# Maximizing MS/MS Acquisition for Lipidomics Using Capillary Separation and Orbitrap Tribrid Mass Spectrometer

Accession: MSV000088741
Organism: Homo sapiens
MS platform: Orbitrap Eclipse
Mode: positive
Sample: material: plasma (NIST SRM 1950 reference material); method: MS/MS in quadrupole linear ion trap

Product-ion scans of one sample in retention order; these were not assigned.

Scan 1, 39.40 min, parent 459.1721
{149.017, 64.6}
{158.936, 61.1}
{167.037, 76.4}
{221.074, 59.9}
{222.106, 51.8}
{224.999, 100.0}
{226.005, 67.9}
{240.001, 62.9}
{299.987, 70.9}
{383.333, 85.0}

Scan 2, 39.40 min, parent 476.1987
{142.024, 100.0}
{166.982, 33.7}
{222.182, 35.7}
{223.009, 38.0}
{227.088, 48.7}
{241.114, 40.3}
{298.122, 42.1}
{301.072, 46.3}
{302.009, 42.9}
{371.994, 37.0}

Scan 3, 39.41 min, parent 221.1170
{56.922, 10.3}
{73.017, 100.0}
{74.041, 51.7}
{87.016, 7.5}
{90.987, 75.7}
{92.022, 46.3}
{162.101, 8.9}
{165.886, 11.4}
{180.072, 9.3}
{194.154, 7.1}

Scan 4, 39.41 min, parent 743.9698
{184.014, 18.2}
{412.669, 45.7}
{454.838, 36.9}
{469.767, 28.8}
{496.869, 59.1}
{511.861, 84.2}
{525.921, 24.3}
{538.920, 100.0}
{578.744, 24.5}
{620.901, 77.3}

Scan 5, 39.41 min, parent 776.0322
{386.675, 63.7}
{428.837, 82.2}
{443.825, 36.9}
{470.742, 44.8}
{485.858, 54.3}
{512.717, 100.0}
{544.852, 51.4}
{580.958, 69.3}
{607.909, 47.6}
{718.051, 80.6}

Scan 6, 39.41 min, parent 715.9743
{384.789, 95.4}
{426.794, 98.8}
{441.684, 40.2}
{468.849, 76.0}
{483.766, 38.6}
{511.032, 100.0}
{514.831, 50.9}
{542.875, 41.0}
{578.995, 69.3}
{606.018, 62.8}

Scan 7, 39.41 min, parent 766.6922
{86.039, 5.5}
{95.013, 3.1}
{184.077, 100.0}
{467.339, 5.9}
{493.428, 12.3}
{495.439, 7.3}
{521.442, 5.8}
{549.392, 3.3}
{549.729, 4.5}
{577.536, 3.8}

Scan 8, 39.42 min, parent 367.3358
{57.037, 10.9}
{58.936, 14.4}
{69.080, 4.9}
{81.007, 5.6}
{85.063, 4.8}
{95.090, 6.0}
{97.128, 4.9}
{109.074, 5.2}
{197.033, 100.0}
{349.045, 5.6}

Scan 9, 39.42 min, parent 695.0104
{148.971, 32.0}
{167.009, 41.8}
{221.156, 81.4}
{224.957, 99.7}
{239.098, 100.0}
{295.082, 95.5}
{298.983, 84.1}
{369.067, 64.6}
{513.816, 18.2}
{556.073, 40.0}

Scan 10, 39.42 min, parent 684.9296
{225.040, 32.0}
{354.960, 43.3}
{356.134, 61.3}
{358.938, 100.0}
{359.903, 60.1}
{411.267, 34.7}
{429.093, 83.3}
{429.967, 84.5}
{518.802, 58.3}
{666.615, 31.3}

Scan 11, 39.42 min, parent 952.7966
{80.993, 30.1}
{85.096, 100.0}
{282.926, 33.5}
{356.011, 29.3}
{359.812, 38.0}
{411.438, 40.0}
{579.347, 26.3}
{597.301, 32.1}
{599.585, 32.2}
{666.222, 29.2}

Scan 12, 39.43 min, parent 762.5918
{86.086, 4.0}
{184.034, 100.0}
{185.128, 24.1}
{186.070, 11.0}

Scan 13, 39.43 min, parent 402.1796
{99.107, 67.5}
{221.119, 54.3}
{222.103, 47.8}
{225.013, 76.2}
{226.034, 100.0}
{239.097, 60.8}
{240.016, 74.5}
{295.063, 34.8}
{296.144, 97.3}
{300.043, 55.4}

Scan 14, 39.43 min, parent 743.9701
{184.102, 100.0}
{413.966, 13.5}
{428.749, 26.8}
{455.840, 29.9}
{470.660, 12.2}
{497.857, 27.0}
{512.850, 31.4}
{539.819, 50.9}
{540.236, 20.5}
{621.833, 54.9}

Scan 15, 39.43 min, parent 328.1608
{56.942, 12.2}
{96.049, 8.2}
{98.993, 37.2}
{215.992, 6.6}
{221.071, 75.9}
{225.047, 32.4}
{233.005, 8.3}
{234.022, 11.2}
{239.024, 100.0}
{310.077, 8.5}

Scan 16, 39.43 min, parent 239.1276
{44.907, 24.0}
{57.021, 41.2}
{73.059, 40.5}
{89.040, 29.5}
{91.033, 50.6}
{95.097, 20.3}
{104.983, 29.0}
{109.117, 14.7}
{123.125, 21.7}
{221.109, 100.0}

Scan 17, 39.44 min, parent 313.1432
{55.007, 56.5}
{71.029, 38.6}
{81.028, 42.9}
{91.076, 45.1}
{121.144, 55.3}
{139.054, 95.9}
{148.986, 41.6}
{185.040, 42.5}
{203.087, 100.0}
{226.134, 51.0}

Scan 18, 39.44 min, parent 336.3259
{68.999, 64.2}
{71.059, 53.0}
{81.052, 37.2}
{95.132, 100.0}
{123.099, 44.5}
{135.023, 33.4}
{146.018, 24.7}
{149.899, 32.5}
{183.939, 26.9}
{203.143, 25.0}

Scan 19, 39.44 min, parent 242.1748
{56.950, 69.9}
{71.063, 34.0}
{82.992, 40.6}
{88.114, 37.5}
{182.178, 35.9}
{185.996, 45.3}
{196.104, 34.9}
{200.088, 100.0}
{214.118, 36.5}
{224.045, 63.6}

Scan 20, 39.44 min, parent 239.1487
{56.953, 50.4}
{58.945, 45.9}
{68.985, 22.1}
{95.074, 30.3}
{109.075, 25.7}
{121.150, 25.1}
{135.066, 22.7}
{148.967, 27.7}
{219.098, 32.5}
{237.194, 100.0}

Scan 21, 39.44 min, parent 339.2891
{54.977, 46.5}
{56.917, 81.8}
{69.035, 69.9}
{71.092, 47.0}
{81.023, 50.5}
{83.030, 100.0}
{95.024, 45.5}
{97.078, 89.9}
{111.110, 46.4}
{121.044, 46.0}

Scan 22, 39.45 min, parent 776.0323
{358.716, 53.6}
{512.889, 43.2}
{513.789, 97.1}
{518.135, 46.9}
{544.988, 33.9}
{545.792, 35.4}
{546.117, 45.9}
{581.822, 66.1}
{608.835, 45.8}
{719.025, 100.0}

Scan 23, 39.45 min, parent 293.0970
{56.978, 12.8}
{58.928, 15.1}
{101.065, 54.3}
{123.099, 100.0}
{135.053, 6.4}
{148.985, 16.4}
{197.011, 13.6}
{247.029, 6.1}
{251.050, 6.4}
{275.172, 7.6}

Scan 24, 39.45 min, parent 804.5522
{146.975, 19.3}
{184.064, 22.6}
{313.283, 3.6}
{495.348, 3.4}
{522.474, 3.4}
{551.356, 3.7}
{599.434, 8.5}
{607.473, 3.0}
{621.549, 100.0}
{745.476, 35.2}

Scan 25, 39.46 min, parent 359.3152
{54.978, 11.0}
{57.014, 14.8}
{71.027, 12.4}
{73.020, 8.3}
{85.083, 11.4}
{95.134, 15.5}
{98.974, 100.0}
{100.025, 40.7}
{270.017, 15.8}
{341.286, 19.8}

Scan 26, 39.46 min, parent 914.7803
{81.003, 25.0}
{88.022, 14.5}
{95.010, 24.5}
{150.965, 14.6}
{184.016, 19.1}
{603.529, 30.5}
{604.575, 100.0}
{605.126, 26.6}
{605.628, 98.4}
{831.762, 20.7}

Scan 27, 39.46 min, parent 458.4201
{88.060, 41.7}
{109.110, 11.4}
{127.048, 70.4}
{153.086, 11.5}
{181.059, 38.7}
{185.191, 12.5}
{198.867, 15.5}
{203.152, 48.7}
{308.298, 100.0}
{315.145, 12.4}

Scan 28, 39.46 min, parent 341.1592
{54.904, 12.9}
{57.011, 9.0}
{71.000, 5.9}
{73.029, 56.9}
{81.083, 4.6}
{91.088, 52.2}
{95.017, 5.1}
{99.017, 100.0}
{324.809, 6.6}
{325.162, 9.0}

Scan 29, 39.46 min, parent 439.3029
{56.940, 8.6}
{71.068, 4.7}
{95.059, 6.5}
{102.137, 8.0}
{125.013, 3.3}
{133.113, 3.2}
{327.090, 84.8}
{379.196, 17.8}
{383.077, 100.0}

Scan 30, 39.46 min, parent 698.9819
{149.025, 39.0}
{221.143, 100.0}
{224.959, 66.9}
{226.001, 38.5}
{226.971, 34.9}
{239.194, 96.2}
{295.109, 49.4}
{296.120, 43.4}
{300.063, 36.1}
{370.018, 40.6}

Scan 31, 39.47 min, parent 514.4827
{58.992, 6.7}
{88.091, 90.7}
{100.090, 12.4}
{357.095, 11.0}
{384.761, 100.0}
{398.828, 9.4}
{399.759, 13.5}
{402.999, 10.3}
{426.828, 21.6}
{430.528, 9.5}

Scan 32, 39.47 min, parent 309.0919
{56.963, 16.1}
{59.006, 100.0}
{82.949, 4.2}
{109.131, 4.2}
{117.048, 6.8}
{123.028, 36.9}
{135.015, 4.6}
{213.182, 3.8}
{249.084, 6.4}
{291.194, 8.7}

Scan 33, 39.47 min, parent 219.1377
{54.946, 9.6}
{83.008, 9.9}
{100.021, 100.0}
{100.992, 9.8}
{111.022, 18.6}
{112.056, 21.8}
{130.137, 7.3}
{155.091, 10.3}
{156.082, 26.6}
{173.977, 13.1}

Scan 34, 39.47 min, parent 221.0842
{56.976, 5.2}
{72.973, 17.2}
{74.985, 7.0}
{91.108, 14.1}
{93.082, 8.2}
{121.095, 4.0}
{139.028, 5.1}
{148.996, 100.0}
{177.045, 6.7}
{209.111, 8.5}

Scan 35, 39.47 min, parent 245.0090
{55.993, 46.9}
{57.017, 44.8}
{82.982, 93.8}
{84.040, 66.2}
{95.048, 41.9}
{99.057, 97.9}
{144.926, 61.1}
{161.069, 87.5}
{162.970, 100.0}
{217.040, 44.5}

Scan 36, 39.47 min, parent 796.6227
{86.035, 3.7}
{124.942, 3.6}
{184.132, 100.0}
{185.134, 15.9}

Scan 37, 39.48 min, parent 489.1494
{95.022, 14.8}
{104.959, 100.0}
{118.988, 23.2}
{123.036, 68.2}
{328.172, 15.0}
{401.106, 22.0}
{411.221, 72.0}
{418.823, 30.4}
{419.258, 21.2}
{433.138, 19.9}

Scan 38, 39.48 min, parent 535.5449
{57.037, 57.6}
{68.966, 54.4}
{71.019, 82.8}
{83.051, 67.9}
{85.114, 71.3}
{95.053, 68.7}
{109.044, 55.3}
{111.073, 71.6}
{219.147, 71.7}
{237.113, 100.0}

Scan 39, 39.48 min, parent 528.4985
{86.072, 6.0}
{103.044, 3.8}
{184.090, 100.0}
{511.285, 10.7}

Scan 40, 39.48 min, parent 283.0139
{54.950, 10.9}
{88.115, 36.6}
{142.028, 100.0}

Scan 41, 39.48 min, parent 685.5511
{73.033, 10.4}
{91.055, 8.3}
{225.199, 13.1}
{355.884, 7.1}
{359.176, 11.9}
{359.922, 12.0}
{430.031, 12.0}
{570.169, 6.4}
{570.563, 100.0}
{570.963, 9.7}

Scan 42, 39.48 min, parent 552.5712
{221.034, 14.1}
{227.010, 11.7}
{239.028, 23.3}
{356.859, 28.0}
{384.759, 100.0}
{426.826, 67.2}
{440.166, 18.4}
{468.854, 41.7}
{496.291, 45.0}
{510.949, 17.6}

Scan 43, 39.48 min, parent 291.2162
{56.965, 37.0}
{80.978, 17.6}
{105.083, 25.4}
{109.147, 15.4}
{120.971, 100.0}
{123.023, 37.2}
{133.030, 18.2}
{197.145, 36.3}
{213.120, 21.1}
{273.138, 43.2}

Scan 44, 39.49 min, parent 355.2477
{56.967, 25.9}
{73.011, 56.0}
{91.118, 63.8}
{165.130, 9.0}
{221.115, 7.3}
{249.184, 25.0}
{267.146, 19.9}
{268.857, 12.6}
{277.251, 8.7}
{285.093, 100.0}

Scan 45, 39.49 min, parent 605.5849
{69.095, 8.2}
{71.020, 8.2}
{80.951, 8.4}
{95.065, 14.7}
{108.984, 8.4}
{264.231, 9.3}
{265.166, 11.5}
{299.315, 94.8}
{346.363, 100.0}
{570.574, 78.0}

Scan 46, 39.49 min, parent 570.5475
{68.983, 41.7}
{71.073, 54.4}
{81.057, 100.0}
{85.058, 56.3}
{89.073, 47.2}
{97.040, 56.2}
{109.001, 64.8}
{111.128, 45.7}
{225.134, 60.8}
{272.323, 64.8}

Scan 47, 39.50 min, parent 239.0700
{57.021, 31.4}
{69.012, 15.3}
{72.999, 32.2}
{88.990, 28.6}
{91.107, 46.0}
{104.998, 22.4}
{108.991, 15.3}
{123.122, 13.0}
{133.027, 18.7}
{221.062, 100.0}

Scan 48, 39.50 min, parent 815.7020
{184.042, 100.0}
{185.084, 28.8}
{186.134, 8.6}
{523.075, 4.1}
{634.553, 3.1}
{758.608, 11.4}

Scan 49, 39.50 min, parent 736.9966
{355.830, 20.9}
{384.661, 16.9}
{427.073, 20.8}
{442.711, 17.0}
{469.133, 24.4}
{511.004, 58.4}
{552.757, 23.4}
{619.709, 18.2}
{620.071, 45.5}
{658.971, 100.0}

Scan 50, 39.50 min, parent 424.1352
{54.906, 3.2}
{88.984, 6.5}
{98.990, 100.0}
{133.030, 5.3}
{157.149, 4.8}
{352.094, 4.7}
{353.995, 17.1}
{355.344, 3.3}
{364.101, 4.4}
{381.759, 14.1}

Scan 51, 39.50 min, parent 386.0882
{73.059, 14.2}
{166.997, 13.1}
{221.132, 14.4}
{222.173, 25.1}
{225.027, 46.2}
{226.062, 47.0}
{239.045, 14.7}
{240.114, 17.1}
{300.079, 17.3}
{357.736, 100.0}

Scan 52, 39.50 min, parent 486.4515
{60.010, 100.0}
{80.897, 8.2}
{88.087, 21.5}
{102.123, 26.9}
{285.150, 9.9}
{301.164, 7.8}
{401.453, 9.2}
{450.296, 8.8}
{463.320, 8.4}
{468.167, 11.8}

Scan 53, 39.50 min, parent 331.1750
{54.952, 7.0}
{56.914, 14.4}
{91.042, 8.5}
{95.048, 7.8}
{97.052, 7.7}
{98.995, 100.0}
{108.089, 6.9}
{161.096, 7.3}
{176.906, 7.1}
{271.142, 7.0}

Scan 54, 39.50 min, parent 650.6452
{264.247, 100.0}
{282.160, 25.5}
{354.747, 18.1}
{424.935, 24.2}
{466.837, 29.0}
{481.887, 33.5}
{508.865, 36.4}
{523.994, 33.2}
{550.905, 90.7}
{632.643, 21.3}

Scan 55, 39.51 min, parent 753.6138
{86.079, 4.8}
{184.146, 100.0}
{185.066, 31.5}
{186.068, 12.6}
{482.536, 5.5}
{495.450, 3.0}
{496.463, 5.9}
{510.544, 7.6}
{537.389, 3.1}
{570.582, 3.6}

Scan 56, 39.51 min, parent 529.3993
{86.119, 6.3}
{102.077, 19.4}
{103.106, 5.1}
{104.078, 65.4}
{184.047, 100.0}
{346.404, 4.1}
{452.262, 3.0}
{511.374, 15.2}

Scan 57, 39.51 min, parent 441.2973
{99.038, 100.0}
{102.046, 6.6}
{109.022, 8.5}
{159.005, 15.3}
{180.968, 8.1}
{315.186, 6.2}
{352.020, 21.1}
{352.383, 13.2}
{381.403, 11.6}
{385.142, 9.2}

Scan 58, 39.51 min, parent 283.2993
{54.905, 10.7}
{88.074, 37.5}
{142.109, 100.0}

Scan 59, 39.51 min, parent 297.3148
{54.917, 18.4}
{56.906, 25.3}
{69.028, 19.4}
{72.968, 25.2}
{81.018, 16.1}
{91.020, 16.7}
{225.027, 29.5}
{226.071, 15.6}
{226.980, 100.0}
{229.058, 15.7}

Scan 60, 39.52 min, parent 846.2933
{183.982, 33.3}
{221.013, 46.5}
{224.963, 68.1}
{239.100, 100.0}
{286.265, 43.2}
{295.213, 39.6}
{299.011, 43.8}
{369.095, 33.8}
{549.602, 38.8}
{601.681, 37.0}
